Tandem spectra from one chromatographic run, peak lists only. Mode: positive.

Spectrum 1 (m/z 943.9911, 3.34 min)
943.989 = 100.0
753.833 = 10.4
935.020 = 7.1
125.070 = 7.0
201.050 = 6.6
340.919 = 6.5
340.236 = 6.2
283.965 = 6.1
901.994 = 5.1
652.786 = 4.9
883.363 = 4.6
605.324 = 3.5
480.989 = 3.1
765.192 = 2.8

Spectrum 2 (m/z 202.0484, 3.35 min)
202.047 = 100.0
177.984 = 14.8
161.981 = 14.6
88.028 = 11.6
198.139 = 10.8
87.943 = 9.4
178.973 = 6.7

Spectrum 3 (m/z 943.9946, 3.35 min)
943.993 = 100.0
918.724 = 11.8
603.023 = 9.2
883.882 = 8.2
909.053 = 8.0
380.923 = 6.4
408.901 = 6.4
901.986 = 5.2
622.026 = 5.0
865.937 = 5.0
428.839 = 4.2
510.261 = 3.8
886.458 = 3.6
698.963 = 3.4

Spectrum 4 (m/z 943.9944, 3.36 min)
943.996 = 100.0
622.963 = 14.7
438.733 = 14.4
678.015 = 13.8
301.135 = 13.3
902.039 = 12.4
611.212 = 11.8
493.114 = 9.5
551.911 = 9.5
424.970 = 7.5
769.145 = 7.5
807.784 = 5.2
465.788 = 4.0
465.681 = 3.5

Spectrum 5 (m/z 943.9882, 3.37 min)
943.995 = 100.0
433.946 = 12.8
478.822 = 7.2
526.855 = 7.0
330.816 = 6.1
425.995 = 5.6
738.947 = 5.6
897.708 = 5.6
789.924 = 4.8
576.980 = 4.6
531.787 = 4.5
609.734 = 4.3

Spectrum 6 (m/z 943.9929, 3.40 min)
943.997 = 100.0
902.008 = 6.1
484.797 = 4.2
677.957 = 4.2
188.069 = 4.0
592.841 = 3.3
789.979 = 3.3
769.959 = 2.8
433.938 = 2.2
757.011 = 2.1
770.983 = 2.1
785.214 = 2.1
734.401 = 2.0
508.780 = 1.9

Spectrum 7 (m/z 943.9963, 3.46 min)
944.000 = 100.0
480.502 = 13.4
763.659 = 13.2
677.986 = 12.0
378.984 = 11.3
272.862 = 10.7
941.531 = 10.7
613.099 = 9.5
498.929 = 8.2
584.974 = 5.5
321.191 = 5.0
468.922 = 5.0
738.839 = 4.8
347.730 = 3.8

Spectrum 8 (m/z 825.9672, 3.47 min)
825.964 = 100.0
469.921 = 15.1
263.901 = 13.2
337.895 = 9.3
243.888 = 8.8
375.003 = 8.4
471.931 = 8.1
299.915 = 8.0
789.973 = 7.8
355.925 = 7.5
321.933 = 7.1
245.848 = 6.7
253.919 = 6.7
430.908 = 6.7

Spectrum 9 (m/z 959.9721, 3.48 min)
959.978 = 100.0
957.997 = 13.6
395.972 = 12.8
130.052 = 12.6
356.988 = 10.5
713.956 = 10.3
761.674 = 10.1
552.846 = 9.2
268.001 = 7.8
348.975 = 7.1
545.972 = 7.1
587.015 = 7.1
769.969 = 7.1
857.595 = 7.1

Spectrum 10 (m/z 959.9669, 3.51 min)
959.969 = 100.0
957.990 = 40.1
782.876 = 21.7
368.963 = 18.2
566.958 = 13.8
559.936 = 13.0
860.650 = 12.2
853.811 = 11.9
922.054 = 11.9
489.243 = 11.4
801.851 = 11.1
565.942 = 10.8
902.008 = 10.3
733.961 = 9.8

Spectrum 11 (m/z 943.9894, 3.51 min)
943.990 = 100.0
320.970 = 9.3
431.962 = 9.3
521.145 = 8.3
454.945 = 7.6
287.180 = 7.2
816.605 = 7.2
706.805 = 4.4
884.150 = 4.4

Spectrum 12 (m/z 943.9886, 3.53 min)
943.996 = 100.0
676.162 = 10.6
475.863 = 8.3
916.011 = 7.3
731.091 = 5.5
509.885 = 4.3
478.073 = 4.0
789.975 = 2.8
674.685 = 2.3

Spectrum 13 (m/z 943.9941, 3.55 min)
943.994 = 100.0
339.215 = 12.3
480.485 = 12.3
316.300 = 5.7
315.951 = 5.3
818.794 = 5.3
478.045 = 3.1

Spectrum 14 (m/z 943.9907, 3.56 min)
943.997 = 100.0
460.859 = 12.0
424.483 = 10.1
901.965 = 9.2
208.863 = 8.3
902.015 = 8.3
732.480 = 7.6
686.978 = 6.8
568.875 = 6.4
377.307 = 6.1
590.881 = 5.7
677.958 = 5.5
539.185 = 5.0

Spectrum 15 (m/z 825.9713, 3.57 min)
825.967 = 100.0
469.934 = 11.1
581.948 = 8.9
780.803 = 7.9
693.961 = 7.6
375.918 = 7.3
561.935 = 7.2
379.917 = 6.8
584.906 = 6.7
247.895 = 6.3
583.946 = 6.3
584.948 = 6.2
808.839 = 6.2
454.947 = 6.1

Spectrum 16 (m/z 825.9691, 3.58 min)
825.968 = 100.0
581.928 = 9.9
308.997 = 7.5
355.915 = 6.0
265.897 = 5.9
263.913 = 5.6
370.871 = 5.5
249.894 = 5.3
365.950 = 4.9
188.896 = 4.6
248.898 = 4.6
250.909 = 4.6
559.922 = 4.4
159.004 = 4.3

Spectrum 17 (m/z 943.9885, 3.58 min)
943.986 = 100.0
822.969 = 6.7
901.975 = 5.9
429.067 = 5.6
529.617 = 5.3
585.887 = 5.3
436.892 = 5.2
480.473 = 4.6
820.730 = 3.9
823.919 = 3.8
644.011 = 3.6
767.252 = 3.5
729.789 = 3.3
847.251 = 2.8

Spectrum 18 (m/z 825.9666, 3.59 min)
825.963 = 100.0
449.930 = 8.7
245.887 = 8.6
261.955 = 8.1
711.996 = 7.9
693.934 = 6.5
253.003 = 6.4
358.883 = 6.1
653.914 = 6.0
367.957 = 5.7
430.912 = 4.9
442.163 = 4.9
232.920 = 4.8
583.961 = 4.8

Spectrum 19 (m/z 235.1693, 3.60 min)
235.168 = 100.0
210.035 = 12.1
217.988 = 11.6
147.051 = 10.2

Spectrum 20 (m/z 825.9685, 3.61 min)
825.969 = 100.0
359.902 = 29.7
245.899 = 14.6
263.905 = 12.5
581.892 = 11.4
449.937 = 10.3
256.978 = 10.1
469.897 = 10.1
265.901 = 9.1
266.885 = 9.1
351.881 = 9.1
695.939 = 9.1
335.903 = 8.9
479.067 = 8.5

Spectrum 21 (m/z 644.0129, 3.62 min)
644.019 = 100.0
319.091 = 21.4
330.914 = 15.4
627.176 = 13.7
620.931 = 11.5
451.037 = 8.5
462.258 = 4.7

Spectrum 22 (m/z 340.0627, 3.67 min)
340.059 = 100.0
197.041 = 27.4
215.939 = 19.5
338.106 = 19.1
280.016 = 18.1
289.905 = 17.7
253.072 = 11.2
320.997 = 10.1

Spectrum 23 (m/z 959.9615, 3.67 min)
959.963 = 100.0
958.003 = 41.4
825.967 = 27.3
677.966 = 16.7
308.186 = 16.3
802.214 = 15.8
509.613 = 14.5
398.934 = 13.3
868.089 = 12.8
335.886 = 11.8
576.850 = 11.3
691.959 = 10.3
620.929 = 10.1
901.969 = 10.1

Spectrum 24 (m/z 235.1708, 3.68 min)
235.170 = 100.0
229.995 = 16.1
179.119 = 10.6

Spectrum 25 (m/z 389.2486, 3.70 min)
389.253 = 100.0
167.032 = 32.2
261.916 = 18.4
349.831 = 16.3
213.038 = 15.7
327.086 = 12.0
349.988 = 12.0
215.814 = 5.4
366.034 = 3.6

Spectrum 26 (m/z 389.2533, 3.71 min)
203.018 = 100.0
329.159 = 96.6
381.145 = 72.9
345.039 = 67.8
346.943 = 66.1
354.960 = 61.0
378.828 = 61.0
319.032 = 45.8

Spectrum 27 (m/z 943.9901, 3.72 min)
943.989 = 100.0
658.650 = 12.5
195.049 = 12.2
632.345 = 10.7
780.954 = 10.5
250.026 = 10.2
457.854 = 9.5
429.970 = 9.0
922.021 = 7.8
591.125 = 6.2

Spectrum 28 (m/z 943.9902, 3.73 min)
943.995 = 100.0
136.077 = 16.0
288.786 = 11.7
410.940 = 10.8
657.815 = 7.6
897.799 = 6.9
317.160 = 6.7
244.867 = 6.5
806.779 = 6.0
809.818 = 5.0
922.029 = 4.3
928.270 = 4.1
365.006 = 3.7
841.083 = 2.6

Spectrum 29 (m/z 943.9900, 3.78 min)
943.995 = 100.0
467.087 = 13.2
467.914 = 11.0
272.018 = 10.7
620.963 = 9.1
322.884 = 8.1
706.950 = 7.9
914.868 = 7.6
657.364 = 7.0
560.895 = 5.8
633.004 = 4.8
888.736 = 4.8
356.296 = 4.3
645.233 = 3.5

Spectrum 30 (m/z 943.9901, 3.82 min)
943.985 = 100.0
264.954 = 11.1
679.011 = 11.1
298.987 = 9.7
397.213 = 9.7
431.129 = 9.7
678.966 = 9.1
229.117 = 8.0
206.047 = 7.4
444.849 = 7.4
361.943 = 6.0
877.715 = 5.4
907.113 = 4.7

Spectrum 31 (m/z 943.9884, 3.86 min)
943.990 = 100.0
883.224 = 5.8
259.035 = 4.4
902.008 = 4.3
330.807 = 4.2
661.604 = 4.2
664.814 = 3.7
764.929 = 3.3
223.752 = 2.9
882.829 = 2.9
466.154 = 2.7
578.743 = 2.6
638.948 = 2.0
76.921 = 1.9

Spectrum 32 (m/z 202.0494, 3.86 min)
202.050 = 100.0
87.021 = 16.3
153.128 = 12.1
88.042 = 11.8
185.100 = 9.7
177.952 = 6.4

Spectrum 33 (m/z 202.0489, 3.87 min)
202.050 = 100.0
177.957 = 13.2
101.061 = 10.6
182.949 = 10.0
98.099 = 8.8
164.146 = 8.3
186.042 = 7.4

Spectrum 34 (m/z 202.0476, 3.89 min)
202.049 = 100.0
173.090 = 11.7
167.108 = 11.2
177.976 = 8.8
180.018 = 8.4
185.083 = 7.9
163.145 = 7.1
186.008 = 7.1

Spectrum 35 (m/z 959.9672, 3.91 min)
959.974 = 100.0
957.985 = 27.1
132.990 = 26.1
250.913 = 21.1
369.973 = 17.4
386.974 = 17.4
370.970 = 16.7
447.916 = 15.4
940.970 = 15.1
736.582 = 12.4
957.796 = 11.7
321.867 = 11.4
567.938 = 11.4
487.932 = 11.0

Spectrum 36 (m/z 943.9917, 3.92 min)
943.998 = 100.0
767.993 = 10.8
792.885 = 10.6
705.117 = 8.4
896.916 = 7.6
474.576 = 7.4
937.576 = 5.4
885.651 = 5.2
562.640 = 4.1
214.854 = 3.2
677.929 = 3.2
845.486 = 2.7
813.099 = 2.5
415.076 = 2.4

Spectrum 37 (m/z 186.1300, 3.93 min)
163.117 = 100.0
186.130 = 43.2
161.967 = 12.5
117.979 = 10.7
97.039 = 10.1
151.114 = 9.7
127.093 = 8.9
165.113 = 8.8
180.014 = 8.4

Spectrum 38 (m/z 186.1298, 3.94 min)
163.116 = 100.0
186.132 = 46.0
181.133 = 27.4
178.964 = 24.3
81.073 = 19.8
181.952 = 12.9
145.115 = 7.6
181.848 = 5.7

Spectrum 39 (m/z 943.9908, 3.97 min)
943.985 = 100.0
740.085 = 11.5
863.828 = 8.6
362.995 = 8.4
413.961 = 7.4
536.968 = 6.7
336.848 = 6.5
786.175 = 6.5
880.780 = 6.5
921.968 = 6.5
175.045 = 5.8
558.760 = 5.7
371.996 = 4.5
657.963 = 3.6

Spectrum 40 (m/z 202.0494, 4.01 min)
202.048 = 100.0
163.019 = 19.6
164.923 = 16.2
178.953 = 11.0
165.089 = 9.0
114.961 = 8.3

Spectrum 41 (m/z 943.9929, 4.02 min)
943.994 = 100.0
475.101 = 9.5
921.427 = 8.2
846.908 = 7.1
861.099 = 6.8
415.041 = 5.9
404.834 = 5.7
823.009 = 5.7
766.994 = 5.4
496.418 = 3.9
709.449 = 3.8
690.165 = 3.6
478.805 = 3.2

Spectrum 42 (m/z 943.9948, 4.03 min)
943.996 = 100.0
644.005 = 8.5
325.112 = 7.7
473.018 = 7.5
871.047 = 7.5
261.114 = 7.3
801.656 = 6.7
931.457 = 6.7
856.842 = 6.5
597.198 = 6.3
660.847 = 5.7
883.954 = 5.7
472.870 = 4.1
777.842 = 3.7

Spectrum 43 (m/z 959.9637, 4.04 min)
959.967 = 100.0
355.917 = 24.1
713.964 = 22.9
957.989 = 21.7
958.020 = 21.4
867.850 = 17.2
750.018 = 14.8
817.337 = 14.8
462.848 = 14.5
455.964 = 13.5
817.769 = 13.5
507.494 = 13.3
498.985 = 12.3
729.005 = 12.3

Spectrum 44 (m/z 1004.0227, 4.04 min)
943.999 = 100.0
944.991 = 70.7
600.628 = 15.0
806.120 = 10.0
438.870 = 9.7
906.855 = 9.1
443.045 = 8.5
705.182 = 8.2
943.901 = 8.2
944.797 = 7.3
922.852 = 5.6
941.468 = 4.4

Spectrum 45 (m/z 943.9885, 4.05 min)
943.992 = 100.0
833.935 = 7.4
777.849 = 5.7
473.770 = 5.4
930.575 = 5.3
428.863 = 4.8
928.383 = 4.4
706.894 = 4.3
791.035 = 4.3
597.331 = 4.1
941.518 = 4.1
193.079 = 3.9
422.958 = 3.3
429.483 = 1.8

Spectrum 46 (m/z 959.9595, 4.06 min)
959.966 = 100.0
957.999 = 20.4
825.976 = 12.4
331.968 = 11.2
451.972 = 10.7
382.889 = 10.5
343.129 = 10.3
264.917 = 9.2
683.042 = 9.0
677.976 = 8.8
436.060 = 7.9
957.857 = 7.7
526.745 = 7.5
433.943 = 7.3

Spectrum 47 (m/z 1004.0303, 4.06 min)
943.992 = 100.0
945.001 = 20.0
943.765 = 11.9
478.974 = 11.3
684.986 = 10.8
437.413 = 10.6
752.963 = 9.6
232.924 = 8.8
339.933 = 8.7
511.501 = 7.5
513.975 = 6.5
486.930 = 6.3
943.855 = 5.8
944.835 = 5.6

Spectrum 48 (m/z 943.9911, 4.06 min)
944.000 = 100.0
676.784 = 7.8
413.920 = 7.3
726.892 = 7.3
318.816 = 7.1
628.696 = 7.1
454.937 = 5.8
880.818 = 5.8
914.470 = 4.9
419.781 = 4.0
688.690 = 4.0
871.842 = 4.0
332.176 = 3.5
907.827 = 3.1

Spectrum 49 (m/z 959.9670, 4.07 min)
957.961 = 100.0
208.096 = 69.9
416.191 = 54.8
288.004 = 53.8
509.919 = 53.8
565.962 = 50.5
368.831 = 46.2
621.873 = 41.9
894.010 = 41.9
464.486 = 39.8
825.962 = 38.7
689.965 = 36.6
957.907 = 35.5
453.926 = 34.4

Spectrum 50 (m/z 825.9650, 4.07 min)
825.969 = 100.0
693.958 = 29.3
182.942 = 14.0
688.983 = 13.8
581.927 = 13.6
724.858 = 12.5
584.946 = 11.5
357.913 = 11.1
263.889 = 10.5
822.017 = 10.5
247.893 = 10.3
271.942 = 10.3
266.884 = 9.7
376.937 = 9.7

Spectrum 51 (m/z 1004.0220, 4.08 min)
943.991 = 100.0
945.003 = 33.5
671.937 = 13.8
610.211 = 12.5
946.184 = 11.0
908.861 = 10.5
677.972 = 9.5
677.913 = 9.2
305.038 = 9.0
872.589 = 8.2
943.907 = 7.2
665.150 = 6.9
356.760 = 6.4
943.874 = 5.9

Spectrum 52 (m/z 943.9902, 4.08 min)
943.987 = 100.0
764.951 = 13.5
716.989 = 10.0
432.751 = 8.9
279.197 = 8.0
428.841 = 8.0
662.009 = 7.8
124.032 = 7.5
621.720 = 7.5
200.865 = 7.1
677.976 = 7.1
941.016 = 7.1
649.179 = 6.7
439.985 = 6.4

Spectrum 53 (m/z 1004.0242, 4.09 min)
943.995 = 100.0
945.007 = 22.3
511.050 = 12.9
943.911 = 10.9
522.695 = 9.2
467.954 = 8.1
438.899 = 7.5
760.991 = 7.5
944.944 = 7.1
924.861 = 6.9
278.190 = 6.5
945.993 = 6.5
262.900 = 6.3
670.715 = 6.1

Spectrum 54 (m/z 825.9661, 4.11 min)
825.973 = 100.0
258.962 = 14.9
451.905 = 14.9
231.902 = 14.3
377.069 = 13.6
227.900 = 13.1
263.910 = 12.0
449.912 = 12.0
265.903 = 11.4
469.909 = 11.4
625.988 = 11.4
779.091 = 11.4
357.903 = 10.9
299.933 = 10.2

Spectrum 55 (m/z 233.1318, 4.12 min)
233.136 = 100.0
91.058 = 20.6
91.047 = 18.0
189.066 = 15.6
105.072 = 12.5
167.947 = 8.7
218.116 = 5.5

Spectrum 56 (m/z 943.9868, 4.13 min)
943.984 = 100.0
523.947 = 13.7
359.990 = 11.0
612.970 = 10.7
407.848 = 9.3
541.753 = 8.5
901.213 = 6.0
926.675 = 5.2
794.689 = 4.9
828.952 = 4.7
852.763 = 3.8

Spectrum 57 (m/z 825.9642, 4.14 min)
825.969 = 100.0
245.901 = 9.6
449.907 = 8.9
530.029 = 7.7
693.950 = 7.4
243.893 = 7.2
335.902 = 6.9
357.903 = 6.6
690.889 = 6.6
698.037 = 6.6
765.724 = 6.6
562.915 = 6.5
822.028 = 6.2
319.932 = 5.8

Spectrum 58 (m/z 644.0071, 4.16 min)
644.002 = 100.0
227.957 = 21.7
172.102 = 19.8
602.036 = 15.6
370.917 = 15.3
447.194 = 13.1
620.109 = 13.1
228.912 = 12.8
362.921 = 12.5
328.930 = 12.1
641.172 = 10.2
502.005 = 9.6
570.151 = 5.7
251.865 = 4.5

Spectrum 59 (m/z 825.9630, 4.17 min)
825.966 = 100.0
469.922 = 12.9
693.942 = 12.4
467.923 = 9.6
245.897 = 9.2
329.989 = 9.2
583.936 = 8.7
665.774 = 8.6
575.980 = 7.7
433.945 = 7.6
299.940 = 7.4
559.925 = 6.7
823.053 = 6.7
244.872 = 6.3

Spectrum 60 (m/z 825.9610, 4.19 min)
825.953 = 100.0
337.893 = 10.1
447.890 = 10.1
469.932 = 9.8
492.732 = 8.6
265.896 = 8.4
695.940 = 8.1
653.872 = 8.0
355.921 = 7.8
427.928 = 7.8
245.893 = 7.5
737.400 = 7.5
248.922 = 7.4
319.935 = 7.1

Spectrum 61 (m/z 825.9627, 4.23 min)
825.972 = 100.0
335.913 = 9.4
266.889 = 9.2
581.923 = 9.1
243.893 = 8.3
583.923 = 8.3
263.897 = 7.3
337.846 = 6.7
337.904 = 6.0
360.906 = 6.0
358.907 = 5.8
822.045 = 5.7
472.924 = 5.5
395.098 = 5.4

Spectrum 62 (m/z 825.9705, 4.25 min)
825.960 = 100.0
581.938 = 13.8
357.877 = 9.9
470.915 = 9.9
301.917 = 9.1
235.972 = 8.6
409.891 = 8.6
245.898 = 8.3
418.998 = 8.1
810.971 = 7.9
693.875 = 7.8
663.062 = 7.1
309.163 = 6.8
695.947 = 6.8

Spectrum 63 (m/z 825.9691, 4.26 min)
324.826 = 100.0
469.912 = 93.6
693.938 = 92.3
581.937 = 84.6
234.915 = 82.1
693.883 = 74.4
115.034 = 65.4
245.891 = 65.4
449.922 = 65.4
711.958 = 62.8
540.881 = 61.6
345.034 = 59.0
358.889 = 59.0
673.273 = 59.0

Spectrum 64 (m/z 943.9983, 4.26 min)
943.989 = 100.0
273.989 = 26.2
379.001 = 13.9
286.053 = 11.3
502.716 = 10.6
497.126 = 10.3
856.848 = 10.1
217.079 = 8.7
881.659 = 8.2
629.052 = 7.9
566.781 = 6.0
934.488 = 5.5
183.927 = 4.3
712.080 = 3.1

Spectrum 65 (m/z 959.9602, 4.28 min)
959.955 = 100.0
957.982 = 27.4
559.239 = 13.6
596.817 = 12.4
281.131 = 10.4
512.996 = 10.4
566.970 = 10.2
346.856 = 9.7
359.122 = 8.4
601.947 = 7.7
791.015 = 7.5
839.005 = 7.2
265.115 = 6.8
622.042 = 6.8

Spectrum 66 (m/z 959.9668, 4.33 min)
959.968 = 100.0
957.980 = 60.8
195.087 = 22.0
319.925 = 15.8
569.108 = 13.5
922.994 = 13.5
247.930 = 13.2
434.934 = 13.0
658.978 = 13.0
640.999 = 12.4
782.583 = 12.1
713.964 = 11.5
525.961 = 11.3
258.818 = 10.7

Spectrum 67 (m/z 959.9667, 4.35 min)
959.958 = 100.0
957.952 = 24.2
323.072 = 19.7
158.914 = 16.1
424.403 = 15.5
705.084 = 15.1
522.979 = 12.7
406.988 = 12.1
671.957 = 11.5
713.647 = 11.2
505.104 = 9.7
902.990 = 8.8
874.727 = 8.2
958.055 = 8.2

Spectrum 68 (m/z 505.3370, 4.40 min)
505.335 = 100.0
462.989 = 7.4
503.137 = 6.7
406.713 = 5.5
321.237 = 3.5
344.224 = 2.8
185.036 = 2.2

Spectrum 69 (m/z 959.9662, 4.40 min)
959.963 = 100.0
957.991 = 30.0
480.907 = 21.4
677.976 = 20.8
798.686 = 17.8
643.845 = 17.2
713.944 = 16.6
826.005 = 16.6
321.939 = 15.1
566.802 = 14.0
565.958 = 13.1
675.976 = 12.2
306.939 = 11.6
341.085 = 11.6

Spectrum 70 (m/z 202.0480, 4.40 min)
202.048 = 100.0
164.935 = 15.0
143.110 = 9.9
185.156 = 9.0

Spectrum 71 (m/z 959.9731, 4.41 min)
959.969 = 100.0
957.988 = 59.4
601.966 = 19.1
825.972 = 16.7
940.965 = 14.6
247.938 = 12.7
603.061 = 12.4
706.100 = 12.4
885.967 = 11.5
901.688 = 10.9
944.000 = 10.9
769.005 = 7.9
957.765 = 7.9
545.932 = 7.0

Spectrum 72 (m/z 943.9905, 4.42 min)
943.991 = 100.0
476.982 = 12.5
165.062 = 11.6
320.919 = 10.6
348.975 = 10.2
569.002 = 9.3
697.180 = 8.9
618.857 = 6.1
826.869 = 6.1
545.150 = 5.5
585.731 = 4.9
789.969 = 4.9
776.964 = 4.4
337.173 = 2.3

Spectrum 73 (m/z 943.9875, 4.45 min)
943.997 = 100.0
375.915 = 11.8
480.492 = 11.6
902.965 = 10.9
234.928 = 10.7
896.077 = 10.0
802.913 = 9.3
295.104 = 8.8
640.862 = 8.4
877.099 = 6.7
847.522 = 6.3
566.116 = 5.8
694.945 = 5.1
924.790 = 4.9

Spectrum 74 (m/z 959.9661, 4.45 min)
959.972 = 100.0
958.010 = 31.8
303.870 = 16.1
408.054 = 14.6
423.068 = 12.1
825.997 = 11.2
940.949 = 10.6
441.994 = 10.0
537.943 = 10.0
378.913 = 9.7
709.961 = 9.7
295.029 = 7.9
590.002 = 7.3
746.637 = 6.7

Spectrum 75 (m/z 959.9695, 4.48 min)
957.993 = 100.0
901.981 = 81.7
658.879 = 80.5
825.972 = 79.3
563.972 = 63.4
643.753 = 59.8
713.863 = 52.5
499.111 = 48.8
688.697 = 45.1
723.444 = 42.7
657.970 = 40.3
286.928 = 36.6
818.690 = 25.6
338.270 = 24.4

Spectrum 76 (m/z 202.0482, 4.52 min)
202.050 = 100.0
113.060 = 9.5
159.132 = 4.2

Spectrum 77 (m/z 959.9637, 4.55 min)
959.969 = 100.0
958.020 = 25.0
355.934 = 15.1
340.918 = 14.8
812.844 = 14.8
727.884 = 14.5
816.832 = 14.0
453.947 = 13.4
724.983 = 12.8
506.950 = 12.2
425.061 = 11.9
297.932 = 10.5
657.954 = 9.0
350.810 = 7.8

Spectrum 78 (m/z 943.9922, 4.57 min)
943.994 = 100.0
243.938 = 8.9
512.918 = 8.1
843.139 = 7.0
579.436 = 6.1
790.885 = 5.8
559.193 = 4.9
711.872 = 4.9
882.726 = 4.6
928.537 = 3.5
730.554 = 3.2
484.530 = 2.5
820.517 = 1.6

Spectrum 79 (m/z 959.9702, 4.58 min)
959.973 = 100.0
957.984 = 22.1
358.241 = 13.0
825.955 = 12.1
645.007 = 10.2
364.844 = 9.8
565.987 = 9.6
594.951 = 9.6
462.000 = 9.1
726.669 = 8.9
880.912 = 8.7
525.951 = 8.5
940.966 = 8.5
658.975 = 8.3

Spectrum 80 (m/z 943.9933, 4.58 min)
943.992 = 100.0
704.621 = 10.2
568.988 = 8.3
902.965 = 7.2
923.882 = 6.6
789.998 = 4.4
790.979 = 4.2
941.679 = 4.2
790.775 = 2.6

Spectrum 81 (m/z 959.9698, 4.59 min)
959.966 = 100.0
957.998 = 43.5
211.141 = 19.0
678.052 = 18.4
778.974 = 18.0
957.938 = 14.3
958.073 = 11.6
852.867 = 11.2
914.524 = 11.2
475.906 = 10.5
888.211 = 10.5
895.897 = 10.2
406.029 = 9.9
546.935 = 9.9

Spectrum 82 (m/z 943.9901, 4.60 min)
943.997 = 100.0
409.987 = 6.5
488.659 = 6.5
451.958 = 6.2
702.892 = 6.1
834.557 = 6.1
328.839 = 5.7
679.377 = 4.9
925.688 = 4.9
903.212 = 4.8
577.884 = 2.9
570.888 = 2.7

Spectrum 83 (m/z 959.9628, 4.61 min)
959.961 = 100.0
796.949 = 11.4
957.949 = 11.1
270.940 = 8.5
600.133 = 7.6
643.979 = 6.7
341.033 = 6.5
957.999 = 6.5
660.407 = 6.3
825.776 = 6.3
822.894 = 6.2
448.920 = 5.8
857.967 = 5.6
847.095 = 5.5

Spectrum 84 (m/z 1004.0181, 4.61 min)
944.007 = 100.0
944.963 = 26.1
943.921 = 15.0
945.998 = 12.1
190.927 = 11.8
413.275 = 11.8
474.175 = 9.6
960.842 = 9.4
255.011 = 9.1
949.639 = 7.1
984.135 = 7.1
617.898 = 6.4
945.023 = 5.7
852.930 = 5.2

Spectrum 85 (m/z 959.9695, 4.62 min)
959.962 = 100.0
957.975 = 21.7
83.022 = 17.6
328.944 = 17.1
958.023 = 14.1
335.911 = 12.3
691.093 = 10.8
822.489 = 9.8
608.017 = 9.3
276.044 = 9.1
677.913 = 9.1
806.977 = 8.6
714.942 = 7.6
740.936 = 7.6

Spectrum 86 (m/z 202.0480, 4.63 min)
202.048 = 100.0
156.987 = 14.0
156.181 = 9.2
143.993 = 5.5
87.029 = 4.6

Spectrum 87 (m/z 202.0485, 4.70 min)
202.049 = 100.0
87.031 = 16.2
178.979 = 10.5
185.021 = 9.1
177.947 = 5.4

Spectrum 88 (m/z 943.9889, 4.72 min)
943.997 = 100.0
351.176 = 10.2
480.936 = 10.0
322.882 = 9.3
489.750 = 6.3
571.177 = 6.3
633.038 = 6.0
445.909 = 5.5
234.121 = 4.8
404.789 = 4.3
792.892 = 3.8
821.164 = 3.3
401.330 = 3.0

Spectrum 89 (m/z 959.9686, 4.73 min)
959.968 = 100.0
957.999 = 41.8
238.850 = 15.2
902.130 = 15.2
209.062 = 13.6
902.029 = 13.0
425.712 = 11.5
957.757 = 10.8
426.242 = 7.7
423.306 = 7.4
425.394 = 7.1
957.927 = 7.1
431.945 = 5.9
425.796 = 5.6

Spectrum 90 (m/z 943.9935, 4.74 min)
943.997 = 100.0
510.978 = 6.1
426.867 = 5.8
626.744 = 3.8
941.095 = 3.2
860.916 = 3.1
775.028 = 2.6
927.427 = 2.5
836.825 = 1.3

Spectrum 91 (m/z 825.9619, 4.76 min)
825.969 = 100.0
693.947 = 23.6
223.082 = 12.2
246.890 = 10.9
265.909 = 10.8
295.016 = 9.4
319.942 = 8.9
361.939 = 7.8
447.909 = 7.2
183.955 = 7.0
247.938 = 6.9
694.932 = 6.9
245.893 = 6.7
335.895 = 6.6

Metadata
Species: Staphylococcus aureus
Instrument: maXis
Extract: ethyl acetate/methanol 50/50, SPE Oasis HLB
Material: bacterial isolate extract
Clinical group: atopic dermatitis
Dataset: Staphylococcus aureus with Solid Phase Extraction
